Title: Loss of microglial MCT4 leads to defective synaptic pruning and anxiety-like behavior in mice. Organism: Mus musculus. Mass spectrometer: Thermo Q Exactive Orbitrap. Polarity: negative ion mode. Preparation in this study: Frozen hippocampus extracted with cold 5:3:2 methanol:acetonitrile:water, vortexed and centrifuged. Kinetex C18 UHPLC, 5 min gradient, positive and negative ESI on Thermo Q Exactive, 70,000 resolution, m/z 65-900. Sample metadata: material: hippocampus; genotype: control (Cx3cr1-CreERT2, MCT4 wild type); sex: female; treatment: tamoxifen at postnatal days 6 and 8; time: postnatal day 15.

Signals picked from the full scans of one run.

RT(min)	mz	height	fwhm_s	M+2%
1.09	84.021	5.3e3	21	-
1.09	232.869	5.1e3	4	-
1.09	146.035	5.1e3	20	-
1.09	147.963	4.7e3	5	-
1.09	244.982	4.4e3	9	-
1.09	289.945	4.4e3	5	-
1.09	260.902	4.1e3	6	-
1.09	211.904	3.9e3	4	-
1.09	244.013	3.8e3	4	-
1.10	123.019	1.1e4	41	-
1.10	65.997	1.0e4	52	-
1.10	104.024	8.2e3	52	-
1.10	150.030	5.2e3	29	-
1.10	146.922	4.2e3	5	-
1.10	154.974	4.2e3	5	-
1.11	100.998	9.0e4	2	-
1.11	99.990	1.8e4	4	-
1.11	90.008	1.6e4	4	-
1.11	97.003	1.5e4	3	-
1.11	124.014	1.2e4	7	-
1.11	66.008	1.1e4	17	-
1.11	80.000	9.2e3	4	-
1.11	94.003	8.9e3	6	-
1.11	120.019	8.8e3	37	-
1.11	109.003	6.1e3	5	-
1.11	363.034	6.1e3	18	-
1.11	116.078	3.9e3	6	-
1.12	252.969	2.1e4	48	-
1.12	164.938	1.0e4	41	-
1.12	135.030	9.4e3	7	-
1.12	173.956	7.7e3	44	-
1.12	220.929	7.5e3	44	-
1.12	192.948	6.4e3	38	-
1.12	127.013	6.1e3	35	-
1.12	96.055	4.7e3	18	-
1.12	126.055	4.1e3	10	-
1.12	73.039	1.0e4	48	-
1.12	81.044	8.0e3	52	-
1.12	158.958	4.3e3	5	-
1.12	281.910	3.6e3	4	-
1.14	128.045	3.9e3	8	-
1.15	169.086	4.1e3	4	-
1.16	246.887	4.8e3	17	-
1.16	378.949	3.7e3	5	-
1.16	253.915	3.4e3	3	-
1.17	140.034	4.0e3	7	-
1.17	99.055	3.6e3	5	-
1.17	129.029	1.4e4	54	-
1.17	67.029	6.7e3	30	-
1.17	98.954	4.5e3	10	-
1.17	193.072	4.3e3	5	-
1.17	100.932	3.7e3	7	-
1.18	79.029	6.7e3	49	-
1.19	121.039	3.3e4	18	-
1.19	147.044	9.0e3	9	-
1.19	94.028	8.7e3	30	-
1.19	365.931	5.1e3	8	-
1.19	137.890	4.7e3	16	-
1.19	155.106	4.7e3	11	-
1.19	162.980	4.4e3	9	-
1.19	145.086	4.4e3	5	-
1.19	302.963	4.4e3	4	-
1.19	116.078	4.3e3	5	-
1.19	379.947	4.1e3	6	-
1.19	248.960	3.5e3	6	-
1.19	254.948	3.4e3	4	-
1.20	214.896	6.8e3	43	-
1.20	223.118	4.5e3	3	-
1.20	156.065	3.3e3	4	-
1.21	237.974	6.2e3	9	-
1.21	128.979	4.6e3	4	-
1.21	109.003	4.2e3	7	-
1.21	299.098	3.8e3	7	-
1.21	169.086	3.8e3	3	-
1.22	226.927	8.4e3	32	-
1.22	232.058	5.4e3	5	-
1.22	138.018	4.4e3	8	-
1.22	364.933	3.8e3	5	-
1.22	116.024	3.7e3	8	-
1.23	102.018	1.7e4	53	-
1.23	240.943	1.3e4	34	-
1.23	216.853	8.5e3	28	-
1.23	128.045	4.3e3	4	-
1.23	227.201	4.1e3	5	-
1.24	147.963	4.9e3	6	-
1.24	238.912	4.8e3	4	-
1.24	244.982	3.9e3	5	-
1.24	82.016	3.8e3	6	-
1.24	118.049	4.5e3	4	-
1.26	323.028	4.2e3	6	-
1.28	176.955	8.5e3	16	-
1.28	112.002	3.7e3	3	-
1.29	156.000	1.1e4	57	-
1.29	260.902	5.8e3	8	-
1.29	215.009	5.0e3	8	-
1.29	186.113	4.7e3	2	-
1.29	232.869	4.4e3	10	-
1.29	274.918	3.7e3	4	-
1.30	236.992	5.3e4	27	-
1.30	234.945	9.3e3	35	-
